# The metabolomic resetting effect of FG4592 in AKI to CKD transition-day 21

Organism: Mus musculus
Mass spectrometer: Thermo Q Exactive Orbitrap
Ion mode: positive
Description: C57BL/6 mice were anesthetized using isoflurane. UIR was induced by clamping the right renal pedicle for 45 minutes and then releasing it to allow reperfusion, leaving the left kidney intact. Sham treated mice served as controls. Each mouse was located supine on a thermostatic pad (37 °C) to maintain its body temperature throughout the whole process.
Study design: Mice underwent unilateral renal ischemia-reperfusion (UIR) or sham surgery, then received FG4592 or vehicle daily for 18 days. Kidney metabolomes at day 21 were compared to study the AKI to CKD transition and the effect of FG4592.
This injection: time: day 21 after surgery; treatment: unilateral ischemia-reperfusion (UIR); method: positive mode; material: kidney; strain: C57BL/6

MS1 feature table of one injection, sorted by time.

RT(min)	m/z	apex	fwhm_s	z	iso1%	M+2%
4.90	237.2	3.9e5	6	-	-	-
4.90	154.0	3.3e5	8	-	-	-
4.90	218.1	2.5e5	6	-	-	-
4.90	246.1	2.4e5	9	-	-	-
4.90	99.0	2.4e5	52	-	-	-
4.90	117.1	2.0e5	20	-	-	-
4.90	221.1	1.8e5	12	-	-	-
4.90	188.1	1.6e5	14	-	-	-
4.90	239.1	1.6e5	9	-	-	-
4.93	145.0	2.0e6	18	-	-	-
4.93	101.1	1.7e6	15	-	-	-
4.93	160.1	3.0e5	41	-	-	-
4.93	128.1	2.9e5	17	-	-	-
4.93	154.1	1.8e5	14	-	-	-
4.93	84.1	1.7e5	9	-	-	-
4.95	232.1	1.8e6	18	1	13	-
4.95	300.1	1.2e6	9	-	-	-
4.95	202.1	4.6e5	14	1	13	-
4.95	128.1	3.1e5	9	-	-	-
4.95	140.1	2.5e5	6	-	-	-
4.95	168.1	2.2e5	18	-	-	-
4.98	128.1	1.0e6	18	-	-	-
4.98	107.1	4.7e5	14	-	-	-
4.98	115.0	3.9e5	8	-	-	-
4.98	140.1	3.4e5	15	-	-	-
4.98	140.0	3.4e5	18	-	-	-
4.98	167.1	1.9e5	39	-	-	-
5.00	205.1	2.5e6	15	-	-	-
5.00	102.1	1.6e6	8	-	-	-
5.00	183.0	1.1e6	21	-	-	-
5.00	264.1	4.1e5	12	-	-	-
5.00	399.1	2.4e5	9	-	-	-
5.00	142.1	2.4e5	26	-	-	-
5.00	100.1	1.8e5	36	-	-	-
5.00	378.1	1.8e5	6	-	-	-
5.03	171.1	2.1e6	21	-	-	-
5.03	194.1	1.5e6	6	-	-	-
5.03	144.1	9.3e5	15	1	17	-
5.03	152.1	5.8e5	17	-	-	-
5.03	151.1	5.2e5	23	-	-	-
5.03	107.1	4.1e5	8	-	-	-
5.03	182.1	2.7e5	11	-	-	-
5.03	152.1	2.7e5	6	-	-	-
5.03	221.2	1.9e5	18	-	-	-
5.03	170.1	1.8e5	24	-	-	-
5.03	188.1	1.6e5	12	-	-	-
5.05	269.1	1.9e6	6	-	-	-
5.05	104.1	1.4e6	50	-	-	-
5.05	155.0	1.1e6	8	-	-	-
5.05	284.1	1.0e6	6	-	-	-
5.05	152.1	9.5e5	5	-	-	-
5.05	115.0	4.1e5	8	-	-	-
5.05	291.1	2.9e5	6	-	-	-
5.05	102.0	2.5e5	12	-	-	-
5.08	123.1	1.4e6	9	-	-	-
5.08	144.1	5.0e5	27	-	-	-
5.08	636.1	4.3e5	6	-	-	-
5.08	221.1	3.5e5	8	-	-	-
5.08	128.1	2.8e5	5	-	-	-
5.08	217.1	2.8e5	6	-	-	-
5.10	229.2	4.4e5	11	1	12	-
5.10	237.2	3.8e5	6	-	-	-
5.10	137.1	3.1e5	41	-	-	-
5.10	155.1	2.3e5	96	-	-	-
5.10	121.1	1.7e5	12	-	-	-
5.13	84.1	2.0e6	11	1	7	-
5.13	153.1	2.8e5	15	-	-	-
5.13	195.1	2.4e5	18	-	-	-
5.16	127.0	1.9e6	27	1	12	-
5.16	102.1	1.7e6	29	1	5	-
5.16	187.1	2.7e5	14	-	-	-
5.16	184.1	2.5e5	6	-	-	-
5.16	240.0	2.2e5	17	-	-	-
5.18	145.0	1.6e6	32	-	-	-
5.18	123.1	1.5e6	11	-	-	-
5.18	199.2	8.4e5	32	-	-	-
5.18	140.1	3.1e5	14	-	-	-
5.18	137.1	2.4e5	29	-	-	-
5.18	211.1	2.2e5	46	1	26	-
5.18	179.1	1.8e5	8	-	-	-
5.18	171.1	1.7e5	32	-	-	-
5.21	144.1	1.0e6	14	1	11	-
5.21	100.1	2.3e5	40	-	-	-
5.21	170.1	1.9e5	14	-	-	-
5.23	130.1	6.3e5	20	-	-	-
5.23	152.1	3.7e5	8	-	-	-
5.23	237.2	3.6e5	18	-	-	-
5.23	399.1	3.0e5	6	-	-	-
5.23	128.1	2.9e5	26	-	-	-
5.26	205.1	2.3e6	8	-	-	-
5.26	153.0	2.1e6	21	1	9	-
5.26	140.0	3.3e5	12	-	-	-
5.26	140.1	3.0e5	9	-	-	-
5.26	151.1	2.0e5	11	-	-	-
5.26	168.1	1.9e5	12	-	-	-
5.26	162.0	1.8e5	14	-	-	-
5.26	135.1	1.8e5	45	-	-	-
5.26	148.0	1.7e5	147	-	-	-
5.28	478.1	2.6e6	6	1	16	-
5.28	102.1	1.0e6	27	-	-	-
5.28	224.1	9.4e5	12	-	-	-
5.28	111.1	7.1e5	41	-	-	-
5.28	310.2	2.4e5	23	-	-	-
5.28	163.0	2.1e5	9	-	-	-
5.31	298.1	1.7e6	6	1	11	-
5.31	153.0	1.7e6	6	-	-	-
5.31	123.1	1.4e6	9	-	-	-
5.31	262.2	7.7e5	6	-	-	-
5.31	166.1	7.2e5	8	-	-	-
5.31	107.1	5.7e5	20	-	-	-
5.31	88.1	4.1e5	38	-	-	-
5.31	221.1	3.1e5	6	-	-	-
5.31	182.1	3.0e5	27	-	-	-
5.31	306.1	2.8e5	6	-	-	-
5.31	290.1	2.6e5	6	-	-	-
5.31	160.1	2.3e5	46	-	-	-
5.31	204.1	2.2e5	30	-	-	-
5.31	271.1	1.9e5	11	-	-	-
5.33	307.1	2.1e5	5	-	-	-
5.33	98.1	2.0e5	6	-	-	-
5.33	117.1	1.9e5	18	-	-	-
5.36	308.1	2.9e6	14	1	12	-
5.36	232.1	1.5e6	6	1	13	-
5.36	127.1	7.7e5	6	-	-	-
5.36	234.1	5.1e5	6	-	-	-
5.36	115.0	4.0e5	29	-	-	-
5.36	290.1	1.7e5	9	-	-	-
5.38	130.1	6.2e5	23	-	-	-
5.38	156.0	4.8e5	29	-	-	-
5.38	129.1	4.6e5	6	-	-	-
5.38	245.1	3.4e5	17	-	-	-
5.38	255.1	2.5e5	8	-	-	-
5.38	204.1	2.4e5	20	-	-	-
5.38	133.1	2.1e5	11	-	-	-
5.38	274.2	1.8e5	6	-	-	-
5.38	221.2	1.8e5	17	-	-	-
5.41	127.0	1.7e6	6	-	-	-
5.41	128.1	1.0e6	28	-	-	-
5.41	144.1	1.0e6	27	-	-	-
5.41	215.1	1.8e5	17	-	-	-
5.43	123.1	1.5e6	29	-	-	-
5.43	128.1	8.6e5	6	-	-	-
5.43	310.2	5.1e5	15	1	17	-
5.43	107.1	4.6e5	6	-	-	-
5.43	120.1	3.3e5	6	-	-	-
5.43	140.1	3.1e5	11	-	-	-
5.46	205.1	2.5e6	12	-	-	-
5.46	171.1	2.3e6	17	-	-	-
5.46	190.0	9.3e5	12	-	-	-
5.46	99.5	4.0e5	137	-	-	-
5.46	140.0	3.2e5	11	-	-	-
5.46	187.1	3.2e5	49	-	-	-
5.46	152.1	3.1e5	9	-	-	-
5.46	163.0	2.6e5	32	-	-	-
5.46	133.1	2.5e5	6	-	-	-
5.46	169.1	2.5e5	21	-	-	-
5.46	180.1	2.4e5	24	-	-	-
5.46	160.1	2.4e5	30	-	-	-
5.46	168.1	2.1e5	32	-	-	-
5.46	185.1	2.1e5	80	-	-	-
5.46	283.1	1.9e5	20	-	-	-
5.46	141.1	1.8e5	18	-	-	-
5.46	174.1	1.7e5	26	-	-	-
5.49	298.1	1.2e6	11	-	-	-
5.49	183.0	9.5e5	6	-	-	-
5.49	151.1	9.1e5	12	-	-	-
5.49	224.1	8.7e5	12	-	-	-
5.49	126.1	7.6e5	27	1	16	-
5.49	127.1	7.1e5	9	-	-	-
5.49	199.2	6.6e5	30	-	-	-
5.49	217.2	3.7e5	6	-	-	-
5.49	177.1	3.6e5	5	-	-	-
5.49	140.1	3.4e5	9	-	-	-
5.49	156.1	2.0e5	6	-	-	-
5.49	110.5	1.7e5	26	-	-	-
5.51	298.1	2.8e6	6	1	22	-
5.51	153.0	2.1e6	11	-	-	-
5.51	116.1	1.3e6	60	1	14	-
5.51	166.1	1.2e6	5	-	-	-
5.51	144.1	5.1e5	6	-	-	-
5.51	120.1	3.2e5	86	-	-	-
5.51	171.1	2.0e5	11	-	-	-
5.51	185.1	2.0e5	17	-	-	-
5.51	122.1	1.9e5	35	-	-	-
5.51	211.1	1.9e5	30	-	-	-
5.51	170.1	1.8e5	9	-	-	-
5.51	141.1	1.8e5	11	-	-	-
5.54	194.1	2.0e6	5	1	15	6
5.54	127.0	1.7e6	17	-	-	-
5.54	129.1	4.7e5	11	-	-	-
5.54	90.5	4.7e5	162	-	-	-
5.54	282.1	4.1e5	5	-	-	-
5.54	221.1	3.7e5	12	-	-	-
5.54	125.1	2.4e5	15	-	-	-
5.56	326.1	8.4e5	6	-	-	-
5.56	269.0	5.4e5	6	-	-	-
5.56	319.0	5.3e5	8	-	-	-
5.56	208.1	4.4e5	14	1	22	24
5.56	100.1	2.4e5	29	-	-	-
5.59	171.1	2.2e6	19	-	-	-
